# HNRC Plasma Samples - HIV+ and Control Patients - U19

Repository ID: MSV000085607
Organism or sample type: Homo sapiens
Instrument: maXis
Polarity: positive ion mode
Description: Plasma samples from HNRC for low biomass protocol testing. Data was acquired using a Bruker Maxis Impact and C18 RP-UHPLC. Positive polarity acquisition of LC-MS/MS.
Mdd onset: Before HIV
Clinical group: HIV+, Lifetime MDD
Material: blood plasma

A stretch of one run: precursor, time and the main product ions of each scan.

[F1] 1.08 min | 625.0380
477.990 4.2
540.006 11.5
622.029 100.0
623.031 18.7

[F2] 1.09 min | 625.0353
477.989 4.7
540.006 11.9
622.029 100.0
623.031 19.1

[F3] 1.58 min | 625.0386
477.990 5.2
540.007 13.3
558.019 4.0
622.029 100.0
623.032 18.4

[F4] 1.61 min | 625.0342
477.989 4.2
540.007 11.9
622.029 100.0
623.032 19.3

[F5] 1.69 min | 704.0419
84.082 6.8
602.019 8.1
622.033 4.2
644.009 100.0
645.020 18.7
685.982 4.7

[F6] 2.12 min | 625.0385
477.989 4.5
540.006 12.2
558.015 4.1
622.029 100.0
623.032 18.8

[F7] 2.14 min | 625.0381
477.990 5.5
540.006 12.6
558.017 4.1
622.029 100.0
623.031 19.2

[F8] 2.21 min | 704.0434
602.029 15.6
644.010 100.0
645.019 6.8
646.021 4.9

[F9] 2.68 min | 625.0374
477.990 4.3
540.007 11.8
622.029 100.0
623.032 19.2

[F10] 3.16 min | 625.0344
477.990 4.7
540.006 11.9
558.017 4.2
622.029 100.0
623.032 19.9

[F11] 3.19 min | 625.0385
477.989 4.8
540.006 12.9
622.028 100.0
623.031 19.4

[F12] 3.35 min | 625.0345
477.989 4.9
540.006 13.0
622.029 100.0
623.031 18.5

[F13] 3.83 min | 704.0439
314.944 5.3
491.942 5.3
602.005 5.5
622.036 6.3
644.014 100.0
645.013 19.1

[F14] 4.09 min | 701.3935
622.042 5.0
644.011 49.2
645.014 8.3
701.391 100.0

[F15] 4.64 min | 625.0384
477.989 4.4
540.006 11.9
622.029 100.0
623.032 18.9

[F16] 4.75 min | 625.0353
477.990 4.7
540.006 12.0
622.029 100.0
623.032 19.7

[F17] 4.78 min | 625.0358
477.989 5.1
540.007 12.3
622.029 100.0
623.032 19.1

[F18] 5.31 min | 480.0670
304.035 100.0
305.038 15.4
306.032 32.7

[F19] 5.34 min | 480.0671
304.035 100.0
305.038 14.8
306.032 31.5

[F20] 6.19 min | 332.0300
183.068 37.7
184.075 70.6
185.064 27.9
217.029 25.8
218.037 24.3
219.026 20.6
220.032 28.1
228.003 31.9
233.065 38.7
235.061 24.9
238.049 28.3
248.010 100.0
250.012 34.6
266.017 30.0

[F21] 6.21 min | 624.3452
477.990 5.6
540.006 12.8
558.017 4.2
622.029 100.0

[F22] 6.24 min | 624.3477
477.989 5.1
540.007 13.5
558.017 4.2
622.029 100.0

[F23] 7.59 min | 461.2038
176.996 6.9
459.331 5.2
461.201 100.0

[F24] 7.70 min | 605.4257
605.322 2.0
605.423 100.0

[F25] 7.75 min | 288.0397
185.084 4.9
212.006 4.7
218.033 3.8
225.042 5.9
234.006 3.6
248.011 4.6
260.008 13.2
261.014 3.9
262.005 14.9
288.040 100.0

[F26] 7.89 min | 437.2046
124.939 3.1
155.011 11.0
180.962 3.4
437.204 100.0

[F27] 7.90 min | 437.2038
124.936 7.1
155.011 13.7
176.990 3.1
437.204 100.0

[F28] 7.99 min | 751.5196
437.195 5.1
751.519 100.0

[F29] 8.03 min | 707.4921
644.012 5.5
707.489 100.0

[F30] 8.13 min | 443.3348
67.053 1.1
123.041 1.0
176.994 4.3
377.341 1.0
441.235 11.4
443.334 100.0

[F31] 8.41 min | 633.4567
307.151 2.8
353.262 3.3
633.457 100.0

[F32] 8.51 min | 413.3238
337.210 11.0
355.209 2.7
413.324 100.0

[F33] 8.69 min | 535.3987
219.136 7.3
339.250 100.0
340.253 14.0
341.261 4.9
349.214 14.7
403.150 4.9
421.231 16.5
535.398 20.1

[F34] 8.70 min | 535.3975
219.137 5.6
339.250 100.0
340.255 21.8
341.262 4.4
349.212 7.2
421.234 6.6
533.382 4.0
535.393 13.2

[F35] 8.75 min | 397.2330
325.211 100.0
326.216 23.0
327.217 5.7
397.233 64.9

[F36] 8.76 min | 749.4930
325.212 12.9
397.232 100.0
398.237 19.8

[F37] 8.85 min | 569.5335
95.014 2.4
109.103 2.4
113.078 3.1
117.036 4.1
313.293 4.1
317.252 13.4
331.303 2.7
397.232 4.3
513.290 4.1
535.331 3.0
551.516 8.1
552.517 5.5
567.395 2.7
569.533 100.0

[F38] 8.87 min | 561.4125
80.950 2.0
281.177 2.9
283.185 1.7
302.208 2.0
337.233 4.3
339.253 6.2
340.257 2.2
397.234 1.5
543.397 3.0
544.417 1.6
558.385 1.8
559.130 4.7
559.405 11.5
561.414 100.0

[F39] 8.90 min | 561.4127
339.251 6.1
375.226 4.3
447.247 4.6
559.130 88.0
559.396 13.5
561.412 100.0

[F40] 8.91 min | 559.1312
80.949 2.2
223.064 6.1
225.040 3.5
227.033 3.0
281.176 3.0
285.014 2.5
300.057 2.1
301.062 4.1
339.253 4.6
357.069 8.2
358.069 3.7
423.241 2.2
557.378 2.5
559.131 100.0

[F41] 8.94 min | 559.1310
225.048 4.3
283.062 3.3
285.009 3.9
355.068 3.5
356.057 3.2
357.066 4.1
361.225 4.6
423.253 5.4
557.382 7.9
559.132 100.0

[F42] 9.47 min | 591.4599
121.100 7.8
139.110 12.8
167.056 7.3
239.093 7.3
285.009 13.3
309.202 11.4
311.219 18.2
339.251 83.8
340.253 16.5
355.071 15.4
559.472 17.4
575.460 7.9
589.444 15.6
591.460 100.0

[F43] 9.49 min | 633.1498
73.048 2.6
223.063 3.7
224.066 3.3
225.051 2.4
285.010 3.7
287.007 3.9
299.063 4.8
301.058 2.9
355.067 5.1
356.074 4.4
357.068 11.7
360.029 2.6
373.099 2.5
633.150 100.0

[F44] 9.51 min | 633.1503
223.064 5.2
225.057 4.9
285.008 3.7
287.007 5.5
299.059 3.0
301.059 5.9
355.070 5.4
356.072 3.2
357.065 10.5
358.063 2.7
359.027 2.9
361.024 3.0
373.096 2.8
633.149 100.0

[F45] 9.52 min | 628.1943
223.064 51.4
225.043 38.4
267.001 17.0
281.050 11.1
285.010 44.3
286.011 13.1
299.061 42.2
301.062 11.1
341.018 14.6
355.071 100.0
356.069 38.5
357.068 21.5
359.031 30.1
371.103 16.6

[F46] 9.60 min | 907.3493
283.018 0.7
401.262 0.9
515.202 0.8
516.187 0.8
768.293 0.7
770.294 0.8
907.351 100.0

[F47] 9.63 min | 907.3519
284.811 2.8
739.392 2.7
907.353 100.0

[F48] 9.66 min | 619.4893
289.945 8.0
331.954 10.3
339.252 13.1
393.972 20.2
413.978 14.6
415.973 13.8
455.988 20.4
475.995 18.2
477.990 34.6
540.007 100.0
541.010 10.3
558.017 31.2
617.475 18.1
619.493 22.2

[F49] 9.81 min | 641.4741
189.051 4.5
325.210 7.0
361.233 100.0
362.233 19.3
639.457 5.4
641.476 49.0

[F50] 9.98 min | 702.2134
223.064 36.6
224.067 13.8
225.043 17.0
281.050 14.8
285.010 29.2
299.063 47.3
300.063 16.9
341.018 17.9
355.070 100.0
356.073 41.5
357.068 19.2
359.030 43.4
371.101 27.2
429.089 17.9

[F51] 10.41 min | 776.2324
223.064 35.4
225.043 15.9
281.051 18.9
285.011 24.3
299.061 44.8
300.062 10.7
341.016 11.0
355.069 100.0
356.071 30.0
357.069 18.8
359.029 25.3
371.101 36.7
372.105 12.0
429.092 31.7

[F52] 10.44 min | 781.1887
223.064 5.4
285.008 3.2
299.062 6.8
300.062 4.0
301.061 5.2
355.071 10.8
356.070 10.5
357.067 11.2
358.069 3.0
359.029 4.4
360.032 3.3
361.029 4.3
373.099 3.6
781.188 100.0

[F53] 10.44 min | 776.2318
223.064 29.4
225.044 12.1
281.051 13.5
285.010 21.8
299.062 45.2
300.061 12.9
355.070 100.0
356.070 36.2
357.069 18.8
359.028 39.3
360.027 12.3
371.102 38.3
372.100 12.8
429.088 18.7

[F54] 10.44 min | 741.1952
147.066 14.6
149.045 28.4
167.057 31.9
225.043 12.9
239.096 25.7
281.050 27.2
299.063 100.0
300.061 36.2
301.059 13.2
341.017 17.5
344.978 14.7
355.073 18.9
359.029 36.8
415.035 21.5

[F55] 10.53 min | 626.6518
190.902 11.3
355.073 4.8
356.066 5.1
394.973 6.3
456.991 5.2
476.997 5.8
477.997 5.2
541.008 15.1
542.004 8.9
559.022 11.0
622.036 6.3
623.032 100.0
624.033 80.8
625.044 7.7

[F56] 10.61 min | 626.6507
190.901 8.6
355.069 6.0
413.970 4.4
416.969 4.5
477.002 5.4
477.994 7.1
540.006 6.8
541.011 21.9
542.019 11.1
559.023 10.2
622.023 5.6
623.029 93.0
624.034 100.0
625.037 10.3

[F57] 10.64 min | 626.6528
184.888 5.2
190.901 9.7
351.964 5.8
355.067 5.3
394.974 5.9
455.992 5.8
476.998 7.7
478.991 10.7
541.007 18.3
542.017 10.4
622.028 6.3
623.033 100.0
624.036 97.1
625.029 10.6

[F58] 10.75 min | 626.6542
190.900 8.3
223.064 6.9
285.009 5.1
299.057 5.1
351.962 4.9
355.066 6.7
394.968 6.4
477.988 7.5
540.000 4.9
541.010 22.9
542.010 8.8
623.032 100.0
624.033 97.0
625.032 12.0

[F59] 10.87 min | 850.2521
223.064 18.0
281.052 10.4
285.010 16.2
299.062 32.1
341.018 11.5
355.070 100.0
356.071 30.6
357.069 18.8
359.028 27.0
360.030 9.5
371.101 35.4
372.101 10.9
429.088 21.5
445.119 10.4

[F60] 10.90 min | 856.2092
223.063 27.7
285.011 24.3
299.063 25.1
301.062 18.2
355.072 50.6
356.071 47.3
357.068 63.4
358.070 23.6
359.030 19.3
361.028 19.4
372.102 16.1
373.099 20.1
431.095 16.5
856.208 100.0

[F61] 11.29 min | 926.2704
223.064 12.5
285.010 11.6
299.062 38.5
355.070 100.0
356.071 41.2
357.068 26.7
359.028 33.5
371.102 46.5
372.103 17.1
373.094 16.6
429.087 32.4
430.089 14.6
431.089 16.2
445.120 22.9

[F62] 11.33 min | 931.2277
355.071 33.9
356.068 43.8
357.067 35.6
358.068 19.7
359.064 12.8
360.027 13.8
361.027 22.8
362.031 11.2
371.101 12.8
373.105 14.7
374.095 13.9
432.083 14.2
929.228 100.0
931.226 62.4

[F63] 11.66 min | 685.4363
685.436 100.0

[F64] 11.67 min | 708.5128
123.041 5.2
383.142 7.9
439.199 8.9
495.267 90.1
496.270 26.9
551.328 82.6
552.334 34.8
553.331 9.0
607.392 100.0
608.396 44.5
609.393 16.8
663.454 73.2
664.457 47.9
665.455 9.7

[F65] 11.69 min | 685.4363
685.436 100.0

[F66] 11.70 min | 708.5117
439.205 17.9
440.202 4.2
495.267 96.1
496.269 21.9
497.269 5.0
551.329 100.0
552.331 33.9
553.334 4.3
607.392 93.7
608.392 41.1
609.401 10.2
663.453 77.8
664.458 43.8
665.459 8.4

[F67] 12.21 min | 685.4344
216.917 4.1
218.917 5.3
226.951 11.5
309.164 6.6
683.423 4.7
685.435 100.0

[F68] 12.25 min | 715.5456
90.977 8.2
156.988 7.5
158.964 7.5
175.037 6.9
191.029 5.9
200.950 6.7
209.081 5.9
216.918 6.1
226.952 11.9
292.961 5.8
647.556 100.0
648.558 28.4
649.570 8.8
713.357 8.2

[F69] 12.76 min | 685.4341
123.042 5.2
158.964 8.4
216.924 4.9
226.949 9.4
237.111 7.1
243.942 5.2
685.437 100.0

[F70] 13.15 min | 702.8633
158.964 23.9
226.951 100.0
294.939 6.7
362.928 12.9
430.914 4.5

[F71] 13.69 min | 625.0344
477.990 4.5
540.007 11.6
622.029 100.0
623.032 18.9

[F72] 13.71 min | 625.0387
477.989 4.9
540.007 12.1
622.029 100.0
623.032 18.4
